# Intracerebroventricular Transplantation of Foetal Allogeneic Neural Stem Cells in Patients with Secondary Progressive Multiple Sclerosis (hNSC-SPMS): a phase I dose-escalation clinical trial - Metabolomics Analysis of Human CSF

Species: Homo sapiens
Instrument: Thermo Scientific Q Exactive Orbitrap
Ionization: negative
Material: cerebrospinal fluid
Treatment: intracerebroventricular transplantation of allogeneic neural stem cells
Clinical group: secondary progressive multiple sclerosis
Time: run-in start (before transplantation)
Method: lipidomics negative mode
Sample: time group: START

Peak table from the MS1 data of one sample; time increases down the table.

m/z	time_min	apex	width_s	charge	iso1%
435.0820	2.34	1.1e6	15	1	32
471.0800	2.35	6.4e5	7	1	30
359.0843	2.35	2.7e5	7	1	24
282.9948	2.35	2.6e5	29	-	-
531.0463	2.35	2.2e5	3	1	48
743.1394	2.35	1.9e5	6	-	-
226.9866	2.35	1.9e5	6	-	-
433.0117	2.35	1.4e5	22	-	-
347.0114	2.35	1.3e5	8	-	-
389.0766	2.36	6.7e7	7	1	35
449.0435	2.36	6.3e6	5	1	36
449.0977	2.36	3.4e6	6	1	31
671.1001	2.36	2.3e6	4	1	57
425.0534	2.36	1.6e6	12	1	36
317.0370	2.36	1.4e6	6	-	-
377.0040	2.36	1.0e6	5	1	28
393.0702	2.36	6.7e5	7	1	18
304.9644	2.36	4.0e5	5	-	-
509.0643	2.36	3.8e5	5	1	39
433.0664	2.36	3.7e5	14	1	31
318.0364	2.36	2.9e5	7	-	-
419.0505	2.36	2.5e5	6	1	29
319.0333	2.36	1.7e5	7	1	17
375.0249	2.36	1.6e5	16	-	-
744.1405	2.36	1.6e5	5	-	-
603.0557	2.36	1.5e5	4	1	27
232.9242	2.36	1.4e5	4	-	-
524.0808	2.36	1.4e5	4	-	-
581.0488	2.36	1.3e5	10	-	-
471.0663	2.36	1.3e5	6	-	-
255.2328	2.37	9.6e6	6	1	16
645.3172	2.37	5.4e5	4	1	57
337.2364	2.37	2.5e5	3	-	-
311.0994	2.39	1.3e6	5	-	-
452.0725	2.39	3.5e5	12	-	-
389.8780	2.40	2.3e5	7	-	-
695.3123	2.41	6.0e5	4	1	45
222.6796	2.42	9.4e5	3	-	-
223.0279	2.44	2.4e8	24	-	-
239.0594	2.44	7.8e7	25	-	-
224.0279	2.44	4.3e7	13	1	7
225.0249	2.44	2.6e7	24	1	3
313.0786	2.44	1.6e7	4	-	-
240.0585	2.44	1.0e7	24	1	11
241.0564	2.44	8.2e6	18	1	3
389.2910	2.44	7.5e6	4	1	25
314.0779	2.44	2.8e6	4	-	-
315.0752	2.44	2.0e6	4	1	13
281.2487	2.44	6.5e5	5	1	19
571.1115	2.44	5.6e5	7	1	40
387.0611	2.44	4.2e5	10	1	27
395.0689	2.44	3.7e5	4	1	30
205.1590	2.44	3.1e5	6	1	21
438.8247	2.44	3.0e5	24	-	-
238.6729	2.44	2.8e5	7	-	-
581.1403	2.44	2.8e5	7	1	54
135.0470	2.44	1.8e5	3	-	-
335.5700	2.44	1.5e5	14	-	-
223.6767	2.44	1.3e5	8	-	-
599.0603	2.45	2.6e6	11	1	51
635.0370	2.45	5.7e5	4	1	42
509.0098	2.45	5.0e5	9	1	51
662.0561	2.45	3.3e5	3	-	-
357.1895	2.45	2.6e5	5	1	22
664.0540	2.45	1.5e5	4	-	-
463.0592	2.47	6.4e5	6	1	39
554.3467	2.47	3.0e5	7	1	33
166.0864	2.47	2.5e5	103	-	-
223.3752	2.48	1.0e6	9	1	18
222.6842	2.48	5.4e5	6	-	-
283.0858	2.48	2.5e5	18	-	-
227.2012	2.50	6.9e5	13	1	17
299.0265	2.51	2.4e6	36	-	-
225.0073	2.51	9.8e5	29	-	-
300.0255	2.51	5.1e5	14	-	-
523.0619	2.51	4.5e5	7	1	53
613.0763	2.51	1.8e5	7	1	40
226.0067	2.51	1.7e5	29	-	-
283.1663	2.51	1.4e5	82	-	-
403.0921	2.52	7.6e6	10	1	28
239.4449	2.52	2.7e5	8	-	-
331.0528	2.52	1.4e5	9	-	-
923.2401	2.56	1.8e7	5	1	87
743.1400	2.56	1.5e6	5	1	66
594.1232	2.56	1.0e6	5	1	45
815.1785	2.56	7.4e5	4	-	-
241.0390	2.56	7.0e5	25	-	-
816.1784	2.56	6.6e5	4	-	-
817.1779	2.56	6.0e5	4	1	37
361.2600	2.56	4.7e5	7	1	20
321.0504	2.56	3.8e5	13	1	33
683.1729	2.56	3.7e5	4	-	-
500.0899	2.56	3.6e5	7	1	52
865.2162	2.56	3.6e5	6	-	-
746.1381	2.56	3.0e5	4	-	-
684.1736	2.56	2.6e5	4	-	-
833.1892	2.56	2.4e5	4	-	-
905.2290	2.56	1.8e5	6	-	-
222.9369	2.56	1.7e5	9	-	-
238.6775	2.56	1.5e5	19	-	-
226.0242	2.58	2.2e6	24	-	-
240.0635	2.58	1.1e6	7	-	-
524.1121	2.58	3.2e5	11	-	-
223.1202	2.58	2.1e5	14	-	-
343.0529	2.58	1.6e5	14	-	-
242.0385	2.58	1.6e5	9	-	-
355.9986	2.58	1.4e5	13	-	-
150.0080	2.60	1.4e6	13	-	-
253.2170	2.60	2.6e5	7	-	-
228.9658	2.60	1.5e5	16	-	-
499.0720	2.60	1.4e5	6	-	-
283.2643	2.61	6.2e6	6	1	20
645.1307	2.61	4.8e5	5	1	63
745.3878	2.61	2.2e5	3	-	-
657.1580	2.61	2.1e5	3	-	-
656.1593	2.61	1.9e5	5	-	-
365.2671	2.61	1.7e5	5	-	-
673.1489	2.62	1.4e5	4	-	-
417.3224	2.63	2.5e6	3	1	26
447.0643	2.63	1.7e6	19	1	32
301.0057	2.63	3.4e5	31	-	-
241.2169	2.63	3.2e5	17	-	-
227.0039	2.63	1.3e5	19	-	-
387.0975	2.64	8.3e5	5	1	36
299.0509	2.64	2.6e5	7	-	-
507.0858	2.65	5.5e5	9	1	35
279.2332	2.65	3.6e5	5	1	21
460.0821	2.66	4.4e5	3	-	-
575.0698	2.68	6.6e5	5	1	38
602.0891	2.68	5.9e5	6	-	-
597.0798	2.68	2.5e5	25	1	60
507.0308	2.68	1.5e5	13	-	-
531.0468	2.68	1.3e5	5	-	-
449.0436	2.70	7.2e6	6	1	33
509.0643	2.70	5.4e5	7	1	45
623.1257	2.70	2.1e5	10	1	64
999.2574	2.70	2.1e5	6	1	59
893.1567	2.70	1.8e5	4	1	49
437.0253	2.70	1.6e5	7	-	-
453.0361	2.70	1.6e5	3	-	-
232.9241	2.70	1.5e5	9	-	-
396.0695	2.70	1.4e5	11	-	-
377.0037	2.72	1.2e6	7	1	27
695.3124	2.72	7.7e5	10	1	45
304.9644	2.72	4.7e5	7	-	-
603.0873	2.72	4.4e5	6	1	58
347.0111	2.72	3.1e5	6	-	-
649.1072	2.74	4.5e5	6	-	-
255.2328	2.76	1.3e7	9	1	18
298.0462	2.76	4.0e6	23	-	-
311.0994	2.76	2.1e6	12	-	-
150.0080	2.76	1.1e6	11	-	-
222.6796	2.76	1.1e6	6	-	-
357.0139	2.76	5.6e5	22	1	24
158.9744	2.76	4.4e5	34	-	-
395.0686	2.76	4.3e5	9	-	-
571.1115	2.76	4.1e5	11	1	51
312.0984	2.76	3.9e5	9	-	-
582.0499	2.76	3.3e5	24	-	-
135.0471	2.76	3.1e5	14	-	-
227.0287	2.76	2.7e5	8	-	-
206.9962	2.76	2.7e5	5	-	-
222.9332	2.76	1.9e5	6	-	-
397.0666	2.76	1.5e5	9	-	-
433.0286	2.76	1.4e5	16	-	-
223.6770	2.76	1.4e5	8	-	-
651.1059	2.76	1.3e5	6	-	-
635.0369	2.78	9.0e5	7	1	38
240.0634	2.78	8.2e5	9	-	-
663.0564	2.78	4.0e5	6	1	48
337.2362	2.78	3.3e5	9	1	27
585.5105	2.78	3.1e5	5	-	-
717.3570	2.78	2.9e5	6	1	64
536.1349	2.78	2.7e5	18	-	-
581.1404	2.78	2.5e5	13	1	61
639.0327	2.78	1.9e5	6	-	-
1061.1839	2.78	1.6e5	5	1	104
418.9605	2.78	1.5e5	11	-	-
389.2910	2.80	9.8e6	9	1	24
599.0602	2.80	1.9e6	11	1	53
662.0557	2.80	5.2e5	6	-	-
509.0096	2.80	4.4e5	7	-	-
465.0569	2.80	2.1e5	6	-	-
365.2463	2.80	1.9e5	8	-	-
460.0794	2.81	9.4e5	7	-	-
431.0332	2.81	4.6e5	27	1	31
281.2487	2.83	1.1e6	8	1	20
449.0610	2.83	2.1e5	9	-	-
337.3115	2.83	1.5e5	4	-	-
615.1294	2.83	1.3e5	8	-	-
301.0232	2.84	3.9e5	13	-	-
748.1439	2.84	2.2e5	8	1	53
374.0627	2.84	1.7e5	10	-	-
179.0556	2.84	1.4e5	7	-	-
269.2486	2.86	2.0e5	11	-	-
983.2061	2.86	1.7e5	5	-	-
598.1014	2.86	1.4e5	5	-	-
242.1758	2.87	1.4e5	16	-	-
431.0864	2.89	2.9e5	10	-	-
577.0580	2.89	1.7e5	6	-	-
460.8449	2.89	1.7e5	10	-	-
530.1367	2.89	1.5e5	14	-	-
461.1162	2.90	4.1e8	10	1	43
923.2400	2.90	4.1e7	9	1	86
521.1370	2.90	2.7e7	10	1	40
389.0766	2.90	1.5e7	10	1	30
465.1095	2.90	8.0e6	11	1	22
371.0660	2.90	4.8e6	14	1	25
593.1225	2.90	4.0e6	6	1	51
507.1213	2.90	2.5e6	27	1	44
497.0926	2.90	2.2e6	10	1	37
815.1789	2.90	1.9e6	5	1	61
543.1210	2.90	1.5e6	10	1	37
525.1320	2.90	6.8e5	8	1	26
317.0369	2.90	6.4e5	10	1	23
683.1732	2.90	6.1e5	9	1	56
833.1898	2.90	5.6e5	5	1	68
431.1236	2.90	5.4e5	8	1	21
734.0954	2.90	4.7e5	13	-	-
460.0955	2.90	4.6e5	10	-	-
1133.2234	2.90	3.7e5	12	-	-
359.0836	2.90	3.5e5	5	-	-
1135.2228	2.90	3.1e5	14	-	-
653.0884	2.90	3.1e5	5	1	44
339.0022	2.90	2.7e5	5	-	-
745.3877	2.90	2.6e5	8	1	67
461.3956	2.90	2.5e5	3	-	-
504.1221	2.90	2.5e5	5	-	-
906.2295	2.90	2.3e5	5	-	-
583.0486	2.90	2.2e5	13	-	-
820.1822	2.90	2.1e5	5	1	57
907.2292	2.90	2.1e5	5	1	60
393.0702	2.90	2.1e5	5	-	-
281.0160	2.90	2.1e5	9	-	-
525.1116	2.90	1.4e5	13	-	-
338.9898	2.90	1.3e5	8	-	-
313.0786	2.91	3.3e7	23	-	-
297.0472	2.91	2.3e7	23	-	-
165.0399	2.91	2.2e7	22	1	4
314.0779	2.91	6.7e6	23	-	-
315.0752	2.91	4.6e6	6	1	15
299.0438	2.91	3.0e6	23	-	-
224.0313	2.91	1.1e6	3	-	-
300.0434	2.91	4.3e5	5	-	-
135.0471	2.91	3.6e5	9	-	-
905.2281	2.91	2.2e5	7	-	-
469.0877	2.91	2.0e5	8	-	-
159.9447	2.91	2.0e5	23	-	-
301.0411	2.91	1.8e5	18	-	-
166.0395	2.92	2.1e6	22	-	-
150.0080	2.92	1.3e6	7	-	-
535.1345	2.92	4.8e5	23	-	-
537.1340	2.92	2.6e5	4	-	-
656.1591	2.92	2.6e5	11	1	61
655.1592	2.94	3.6e5	5	-	-
646.1311	2.94	2.7e5	6	1	65
165.2608	2.94	1.4e5	5	-	-
477.2491	2.94	1.3e5	19	-	-
1073.2565	2.95	9.6e5	5	1	95
645.1302	2.95	4.0e5	5	-	-
998.2586	2.95	1.9e5	5	-	-
997.2592	2.95	1.9e5	6	-	-
475.1313	2.96	3.4e5	5	-	-
731.0667	2.97	4.0e5	10	-	-
821.1169	2.97	1.8e5	17	-	-
533.1553	2.98	1.8e5	5	1	53
283.2643	2.98	8.2e6	6	1	20
365.2672	2.98	2.7e5	5	1	21
685.1163	2.98	1.7e5	18	-	-
417.3224	2.99	3.6e6	5	1	25
253.0752	3.01	3.5e5	5	-	-
655.1233	3.01	3.3e5	7	1	54
221.0486	3.01	2.1e5	10	-	-
595.1557	3.02	3.6e5	7	1	48
521.0828	3.03	5.5e7	10	1	47
445.0849	3.03	7.7e6	24	1	36
449.0436	3.03	4.0e6	10	1	36
611.1331	3.03	3.5e6	10	1	54
525.0773	3.03	1.9e6	10	1	26
491.0904	3.03	1.9e6	10	1	41
647.1098	3.03	1.5e6	5	1	53
1224.2744	3.03	1.3e6	3	1	92
377.0038	3.03	1.2e6	10	1	23
674.1288	3.03	1.1e6	11	1	56
1223.2737	3.03	1.0e6	3	-	-
419.0510	3.03	6.8e5	10	1	29
603.0864	3.03	5.6e5	9	1	48
509.0645	3.03	5.4e5	5	1	35
695.1659	3.03	3.8e5	5	1	46
347.0113	3.03	2.9e5	9	1	19
744.1914	3.03	2.7e5	7	1	75
551.1113	3.03	1.4e5	5	1	32
581.1042	3.04	2.5e6	11	1	52
437.0253	3.04	1.3e5	7	-	-
209.0665	3.05	5.9e5	17	1	6
719.1497	3.05	5.0e5	7	1	61
729.1777	3.05	5.0e5	5	-	-
730.1777	3.05	4.7e5	5	1	71
224.0320	3.05	4.6e5	7	-	-
746.1690	3.05	3.3e5	6	-	-
732.0672	3.05	2.5e5	15	-	-
733.0656	3.05	2.1e5	11	-	-
748.1679	3.05	1.5e5	7	1	56
1283.2405	3.06	3.3e5	6	1	98
490.9978	3.06	1.9e5	22	-	-
671.1000	3.07	7.4e6	6	1	56
707.0769	3.07	6.9e5	6	1	68
581.0500	3.07	4.8e5	23	-	-
735.0960	3.07	2.6e5	7	-	-
736.0940	3.07	2.4e5	4	-	-
822.1180	3.07	1.3e5	15	-	-
593.1227	3.08	6.3e6	5	1	55
683.1730	3.08	5.2e5	5	1	59
597.1197	3.08	2.2e5	4	1	23
747.1698	3.08	1.9e5	8	-	-
686.1165	3.08	1.3e5	16	-	-
519.1038	3.10	5.5e5	7	1	43
669.1196	3.11	3.7e5	6	1	58
729.1422	3.12	1.5e5	5	1	67
595.1016	3.13	2.2e6	8	1	55
505.0510	3.13	3.6e5	22	1	43
667.1421	3.13	1.5e5	7	1	59
833.1910	3.14	1.3e5	4	1	78
535.0987	3.16	9.4e5	4	1	47
820.1878	3.16	4.0e5	4	1	70
793.1690	3.16	2.9e5	4	1	69
803.1973	3.16	2.8e5	4	-	-
804.1971	3.16	2.4e5	4	1	76
311.2959	3.16	1.7e5	5	1	22
337.3116	3.17	1.5e5	4	1	26
579.0704	3.17	1.4e5	10	1	51
803.1611	3.22	2.3e5	4	1	69
743.1401	3.24	4.3e6	12	1	68
806.1357	3.24	2.0e5	7	-	-
807.1357	3.24	1.6e5	7	1	65
894.2062	3.24	1.6e5	3	1	84
893.1573	3.26	5.8e5	9	1	74
533.1559	3.26	3.4e5	4	1	45
803.1067	3.26	3.3e5	20	1	74
779.1168	3.29	1.3e5	7	1	64
743.1915	3.30	6.4e5	5	1	65
187.0092	3.32	2.0e5	30	1	11
166.0865	3.32	1.9e5	49	-	-
729.1789	3.32	1.5e5	4	1	68
593.1228	3.33	8.0e6	4	1	56
683.1732	3.33	7.5e5	4	1	62
719.1500	3.33	2.4e5	5	1	63
746.1692	3.34	2.7e5	4	1	71
236.9922	3.34	2.3e5	30	-	-
343.0374	3.35	1.5e5	27	-	-
816.5771	3.37	1.4e5	4	1	49
833.1908	3.37	1.3e5	5	1	77
818.5930	3.44	2.0e5	4	1	47
473.3854	3.46	2.1e5	23	1	35
533.4068	3.49	2.8e5	22	-	-
701.5951	3.77	6.5e5	14	1	52
641.5732	3.77	1.8e5	14	1	51
785.6712	3.88	1.4e5	17	1	60
209.9487	4.32	8.0e5	62	-	-
389.3098	4.32	4.9e5	58	1	24
436.2063	4.43	2.2e5	65	-	-
411.1585	4.50	1.3e5	48	-	-
287.9947	4.51	2.4e5	60	-	-
525.2499	4.55	2.0e5	64	-	-
243.8994	4.55	1.4e5	26	-	-
435.2028	4.57	8.3e5	65	-	-
477.2498	4.60	2.4e5	65	-	-
217.0028	4.71	2.8e6	29	1	6
359.0154	4.71	3.4e5	3	1	19
343.0377	4.71	2.5e5	4	1	35
202.9870	4.71	1.9e5	29	1	6
201.0251	4.72	3.5e6	6	1	11
236.9923	4.72	3.5e5	4	-	-
283.0291	4.72	2.4e5	3	1	15
299.0067	4.72	1.4e5	3	1	12
234.9758	4.73	7.3e5	27	1	6
158.9746	4.76	3.3e5	35	1	4
521.0833	4.81	2.0e5	7	1	44
389.2913	4.84	1.8e5	8	1	24
